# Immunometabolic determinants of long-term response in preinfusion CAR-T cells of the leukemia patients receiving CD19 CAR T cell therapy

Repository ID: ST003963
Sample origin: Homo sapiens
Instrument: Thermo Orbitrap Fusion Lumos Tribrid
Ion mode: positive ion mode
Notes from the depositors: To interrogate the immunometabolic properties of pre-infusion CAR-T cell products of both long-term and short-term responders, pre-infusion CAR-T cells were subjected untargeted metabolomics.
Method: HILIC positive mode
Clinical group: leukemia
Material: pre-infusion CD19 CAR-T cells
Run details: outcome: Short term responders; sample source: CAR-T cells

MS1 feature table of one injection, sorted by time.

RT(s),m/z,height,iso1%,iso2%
526,563.913,4.3e5,-,-
526,460.824,4.1e5,-,-
526,465.937,2.9e5,-,-
526,428.017,1.7e5,-,-
526,330.041,1.5e5,-,-
526,253.008,1.4e5,-,-
526,636.760,1.1e5,-,-
527,522.845,4.1e5,15,-
527,476.827,4.0e5,11,-
527,556.793,3.6e5,-,-
527,578.775,2.8e5,13,-
527,658.742,1.0e5,-,-
527,316.895,1.0e5,-,-
527,420.897,9.3e5,11,-
527,442.879,3.8e5,13,-
527,433.887,3.8e5,-,-
527,96.044,3.5e5,-,-
527,396.861,3.4e5,-,-
527,353.921,2.1e5,-,-
527,498.809,1.6e5,-,-
527,602.877,1.4e5,31,-
527,381.994,1.0e5,-,-
527,658.807,1.0e5,-,-
527,437.924,8.8e4,-,-
528,518.874,5.2e5,13,-
528,654.770,2.8e5,14,-
528,98.984,7.0e5,-,-
528,364.967,5.3e5,14,7
528,598.840,2.5e5,18,-
528,462.944,2.0e5,-,-
528,196.961,1.9e5,-,-
528,514.837,1.3e5,-,-
528,176.962,1.1e5,-,-
528,297.991,9.5e4,-,-
529,430.862,4.5e5,-,-
529,414.884,1.7e5,-,-
529,448.835,1.5e5,-,-
529,540.856,1.4e5,-,-
529,540.833,1.3e5,-,-
529,340.931,3.6e5,-,-
529,386.949,2.8e5,-,-
529,535.901,1.1e5,-,-
529,144.982,9.1e4,-,-
529,393.880,9.0e4,-,-
530,382.978,1.1e5,-,-
531,83.060,5.0e5,-,-
531,96.044,4.0e5,-,-
531,350.858,2.5e5,-,-
531,188.139,2.3e5,-,-
532,391.884,1.8e5,-,-
532,352.853,9.8e4,-,-
532,201.997,8.8e4,-,-
534,219.098,2.4e5,-,-
534,422.905,1.7e5,-,-
534,324.928,6.1e5,7,-
534,83.060,5.2e5,-,-
534,96.044,3.9e5,-,-
534,293.908,3.5e5,-,-
534,346.009,1.5e5,-,-
534,222.980,1.4e5,-,-
534,362.913,1.1e5,-,-
534,380.923,1.1e5,-,-
534,240.925,1.1e5,-,-
535,134.045,9.7e5,5,-
535,380.858,3.4e5,-,-
535,332.885,2.8e5,-,-
535,227.114,1.4e5,-,-
535,246.181,1.3e5,-,-
535,404.960,1.2e5,-,-
535,88.039,1.2e5,-,-
535,506.039,1.2e5,-,-
535,174.124,1.1e5,-,-
535,528.021,9.4e4,-,-
535,116.034,8.7e4,-,-
535,346.041,9.0e5,9,-
535,293.098,8.6e5,13,-
535,112.050,8.1e5,6,-
535,249.108,2.6e5,-,-
535,346.910,1.2e5,-,-
535,205.035,9.8e4,-,-
536,368.023,1.2e5,-,-
536,369.250,9.8e4,-,-
536,452.844,9.8e4,-,-
537,180.088,5.2e5,-,-
537,262.907,3.3e5,-,-
537,87.092,5.2e5,-,-
537,126.136,4.1e5,-,-
537,188.092,2.8e5,-,-
537,275.935,2.4e5,-,-
537,231.098,1.6e5,-,-
537,295.903,1.5e5,-,-
537,408.029,1.4e5,-,-
537,470.816,9.5e4,-,-
537,202.001,9.0e4,-,-
538,115.087,7.8e5,-,-
538,83.060,5.3e5,-,-
538,568.027,1.4e5,-,-
538,506.006,1.3e5,-,-
538,396.055,9.1e4,-,-
538,546.045,2.0e5,-,-
